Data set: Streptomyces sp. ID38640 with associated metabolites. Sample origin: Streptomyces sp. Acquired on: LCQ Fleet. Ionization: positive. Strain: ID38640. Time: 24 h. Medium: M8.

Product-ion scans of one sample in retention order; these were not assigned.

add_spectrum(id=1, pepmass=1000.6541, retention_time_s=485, mass=[283.1056, 354.8258, 370.8795, 371.8582, 429.0916, 430.3304, 431.1286, 446.7657, 502.7338, 581.8136, 631.2993, 726.6245, 948.4624, 963.8463, 964.7493], relInt=[19.6, 5.2, 7.2, 9.2, 21.4, 63.6, 12.1, 9.8, 22.6, 10.0, 12.9, 28.1, 6.5, 100.0, 45.9])

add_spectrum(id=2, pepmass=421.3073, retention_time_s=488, mass=[203.1065, 221.0434, 307.2677, 321.0115], relInt=[16.2, 6.3, 5.2, 100.0])

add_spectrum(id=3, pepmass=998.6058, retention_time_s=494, mass=[281.1430, 324.9495, 354.9351, 428.8854, 502.8102, 724.5513, 945.8970, 962.2610], relInt=[4.2, 17.2, 7.8, 14.3, 22.8, 5.8, 4.5, 100.0])

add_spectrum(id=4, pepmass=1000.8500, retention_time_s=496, mass=[342.0912, 354.8968, 370.8217, 373.0584, 428.7288, 429.3632, 430.8217, 505.0323, 578.0454, 668.6711, 725.5914, 948.1306, 964.5422, 966.5188], relInt=[4.5, 10.0, 9.0, 6.6, 42.5, 5.1, 7.8, 7.9, 10.7, 7.7, 3.3, 12.0, 100.0, 3.7])

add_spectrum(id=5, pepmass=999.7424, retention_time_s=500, mass=[371.2274, 429.0298, 430.0487, 444.8908, 502.7961, 503.4860, 885.5303, 947.0199, 963.2294, 963.9644], relInt=[7.0, 16.8, 18.4, 9.4, 15.8, 3.3, 5.1, 8.4, 100.0, 8.6])

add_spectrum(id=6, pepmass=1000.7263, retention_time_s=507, mass=[428.9348, 429.9027, 430.9328, 446.9973, 504.4450, 505.3327, 518.7584, 591.9366, 668.6471, 725.8829, 743.1313, 885.9072, 947.7976, 962.0544, 964.0569, 964.7129], relInt=[32.4, 40.6, 19.4, 11.7, 22.0, 7.6, 4.6, 9.1, 9.5, 6.5, 3.1, 7.6, 11.6, 6.1, 97.0, 100.0])

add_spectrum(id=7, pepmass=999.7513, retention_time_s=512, mass=[340.8973, 355.9768, 371.1392, 372.2263, 428.8038, 429.8427, 502.8443, 503.8943, 518.7036, 593.7272, 651.6318, 957.3085, 962.8490, 963.5211], relInt=[3.2, 3.5, 3.1, 3.1, 14.5, 21.8, 38.6, 12.7, 5.3, 4.8, 10.5, 3.3, 17.3, 100.0])

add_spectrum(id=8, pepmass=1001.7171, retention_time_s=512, mass=[281.1733, 355.8715, 429.7578, 431.8691, 502.7730, 504.0072, 504.6640, 669.8209, 727.1609, 864.9437, 965.3770], relInt=[5.0, 11.4, 4.2, 14.8, 12.5, 8.9, 7.5, 3.3, 3.5, 3.0, 100.0])

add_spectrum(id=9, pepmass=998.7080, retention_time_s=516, mass=[281.1074, 354.8187, 370.7681, 428.9428, 518.5972, 962.4052], relInt=[4.4, 13.6, 3.9, 16.7, 4.4, 100.0])

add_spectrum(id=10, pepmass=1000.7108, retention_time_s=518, mass=[355.0144, 371.0759, 404.4992, 444.8870, 446.9761, 502.5044, 503.8182, 504.9095, 518.6898, 520.8997, 593.6356, 594.5474, 779.1984, 964.1194, 964.8657], relInt=[3.9, 5.3, 3.1, 8.3, 8.0, 8.7, 9.6, 32.3, 9.1, 4.8, 3.9, 3.1, 5.3, 100.0, 18.7])

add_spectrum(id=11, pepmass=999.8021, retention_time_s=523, mass=[282.1764, 342.2003, 355.0526, 359.4331, 428.7115, 429.9751, 502.9652, 503.9083, 740.5845, 741.8048, 817.2323, 962.9911, 963.6680], relInt=[3.2, 4.7, 12.0, 7.7, 29.3, 19.5, 41.6, 30.9, 4.1, 10.6, 7.3, 73.4, 100.0])

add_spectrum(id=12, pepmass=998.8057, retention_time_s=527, mass=[341.2965, 354.8339, 370.8584, 428.7985, 444.9444, 502.2894, 502.9214, 740.6762, 946.3472, 962.5190], relInt=[3.8, 6.2, 10.3, 28.7, 6.1, 9.4, 14.8, 3.5, 5.3, 100.0])

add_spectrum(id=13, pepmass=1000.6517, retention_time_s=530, mass=[283.0462, 354.8432, 356.1422, 428.9233, 502.8259, 504.8942, 519.9111, 741.9321, 742.7296, 863.6101, 947.9370, 962.2642, 964.3848], relInt=[3.1, 3.7, 5.7, 14.1, 6.0, 4.4, 8.1, 7.2, 3.4, 8.0, 10.0, 4.4, 100.0])

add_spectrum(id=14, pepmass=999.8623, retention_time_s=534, mass=[282.0459, 371.2109, 428.9210, 430.1010, 502.9331, 503.8026, 519.6337, 725.2700, 740.4838, 766.9340, 913.7961, 946.9648, 953.5344, 962.8613, 963.6396], relInt=[4.2, 5.4, 30.9, 38.8, 36.7, 27.5, 5.5, 15.1, 7.4, 4.2, 9.4, 8.8, 7.7, 75.3, 100.0])

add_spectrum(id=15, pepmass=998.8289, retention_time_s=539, mass=[370.9598, 428.8170, 429.4174, 444.7311, 502.8638, 516.8566, 576.5945, 592.6720, 740.4872, 913.3269, 962.4675], relInt=[3.3, 32.9, 8.8, 11.1, 26.5, 5.5, 4.8, 5.2, 4.4, 5.8, 100.0])

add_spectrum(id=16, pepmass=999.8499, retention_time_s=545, mass=[356.0890, 428.8675, 429.9534, 502.7981, 503.8522, 590.5145, 963.4185], relInt=[7.4, 9.9, 14.6, 4.5, 24.0, 3.7, 100.0])

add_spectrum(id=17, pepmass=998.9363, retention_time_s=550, mass=[281.1492, 354.9075, 371.0741, 428.9196, 502.7418, 576.8779, 592.6219, 740.4379, 800.1580, 869.2479, 962.0017, 962.6545], relInt=[9.6, 4.7, 3.3, 22.8, 69.4, 9.2, 3.5, 5.1, 5.9, 6.6, 84.6, 100.0])

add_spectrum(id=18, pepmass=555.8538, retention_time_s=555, mass=[370.1259, 370.9379, 371.8511, 519.6922, 535.1241, 536.3455, 537.2501], relInt=[5.6, 50.8, 65.0, 10.0, 5.5, 34.5, 100.0])

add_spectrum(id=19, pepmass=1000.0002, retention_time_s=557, mass=[325.3911, 326.1072, 370.7586, 429.3477, 430.0336, 445.2808, 502.5278, 504.1448, 519.8044, 627.7947, 724.8587, 947.2236, 963.5266, 979.0779, 981.8895, 999.9918], relInt=[6.1, 5.5, 17.4, 35.7, 14.1, 4.6, 7.5, 3.8, 5.7, 3.1, 4.6, 3.4, 100.0, 19.9, 3.2, 32.2])

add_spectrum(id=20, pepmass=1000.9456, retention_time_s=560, mass=[325.1188, 355.1573, 430.3317, 430.9930, 502.8944, 503.6975, 504.5881, 505.1881, 518.3773, 519.9952, 592.3923, 625.2520, 652.2872, 725.0988, 726.7935, 741.8845, 932.4928, 964.3892], relInt=[5.5, 4.7, 14.0, 3.5, 16.8, 6.0, 10.0, 8.1, 4.5, 6.6, 4.5, 10.5, 10.5, 5.9, 3.7, 4.8, 4.8, 100.0])

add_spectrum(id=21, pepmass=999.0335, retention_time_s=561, mass=[281.0079, 325.2852, 341.2458, 370.9112, 410.4115, 428.7903, 431.2176, 444.7646, 502.8845, 557.3657, 603.3510, 646.7292, 650.7298, 672.0505, 740.7689, 774.3736, 961.9769, 962.7129], relInt=[15.5, 11.7, 6.8, 37.0, 11.8, 11.8, 10.6, 22.1, 78.4, 37.3, 4.3, 17.1, 8.0, 14.0, 35.8, 5.9, 90.1, 100.0])

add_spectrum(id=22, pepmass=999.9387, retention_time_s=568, mass=[282.1772, 356.0381, 370.9222, 428.9103, 429.9142, 444.9514, 502.8097, 503.8209, 666.6643, 725.5686, 741.4847, 913.7020, 963.0327, 963.7179], relInt=[6.9, 13.3, 11.4, 11.0, 6.7, 10.8, 16.5, 10.9, 6.6, 8.7, 5.0, 3.4, 100.0, 64.4])

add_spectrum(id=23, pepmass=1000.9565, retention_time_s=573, mass=[429.6554, 502.7166, 503.9477, 595.3438, 742.8679, 963.7891, 964.4479], relInt=[19.0, 8.8, 18.5, 4.3, 5.2, 30.1, 100.0])

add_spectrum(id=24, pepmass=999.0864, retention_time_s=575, mass=[326.1073, 340.9069, 355.1824, 358.6775, 370.9301, 496.5353, 502.9048, 518.8060, 598.2051, 722.0668, 740.5568, 945.7888, 962.2518, 963.1157], relInt=[8.0, 5.6, 8.8, 10.0, 10.2, 8.2, 59.2, 12.9, 6.5, 5.0, 4.0, 12.3, 100.0, 8.4])

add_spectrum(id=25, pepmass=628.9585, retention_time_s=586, mass=[191.1698, 222.9887, 355.0673, 370.9047, 388.2363, 389.0427, 390.9410, 444.3886, 445.1120, 592.7160, 609.8799], relInt=[8.9, 45.2, 14.2, 82.4, 27.7, 6.9, 5.1, 36.0, 59.4, 100.0, 19.6])

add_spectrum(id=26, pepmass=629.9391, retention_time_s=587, mass=[207.0045, 223.0766, 224.0567, 240.0949, 241.3056, 355.6901, 371.0799, 372.0025, 388.4780, 389.8627, 445.6745, 446.2782, 593.4141, 610.7046, 611.3951], relInt=[18.5, 25.0, 15.6, 8.9, 8.3, 17.0, 41.4, 57.6, 10.7, 7.6, 28.5, 7.8, 66.3, 100.0, 52.3])

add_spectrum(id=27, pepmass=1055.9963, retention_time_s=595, mass=[324.9238, 328.3895, 341.7672, 354.9842, 355.8236, 358.6994, 381.2696, 385.2800, 428.8579, 429.8630, 502.7874, 503.8639, 724.7367, 798.4644, 1010.7925, 1036.3616, 1037.4530], relInt=[21.5, 12.7, 4.8, 100.0, 66.1, 8.3, 6.2, 10.8, 34.4, 87.5, 99.8, 58.5, 17.6, 23.9, 18.3, 15.5, 42.4])

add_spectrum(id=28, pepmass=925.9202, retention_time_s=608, mass=[371.0973, 428.7831, 429.9124, 444.6654, 446.0649, 518.7131, 650.5917, 889.4328, 906.9453], relInt=[5.8, 15.2, 5.4, 4.3, 7.4, 6.5, 7.6, 100.0, 10.2])

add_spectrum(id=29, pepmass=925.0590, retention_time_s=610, mass=[355.1454, 428.9020, 650.2094, 872.5256, 888.2331, 888.8727], relInt=[8.0, 28.4, 4.8, 5.1, 100.0, 38.2])

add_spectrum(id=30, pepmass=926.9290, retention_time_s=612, mass=[297.0392, 354.9640, 370.9405, 371.9532, 416.8247, 428.8736, 430.1857, 430.9254, 446.4221, 519.4028, 652.5596, 890.3407, 891.0671], relInt=[5.7, 4.2, 3.9, 7.7, 6.5, 14.3, 6.5, 11.3, 5.1, 3.2, 3.0, 100.0, 3.4])
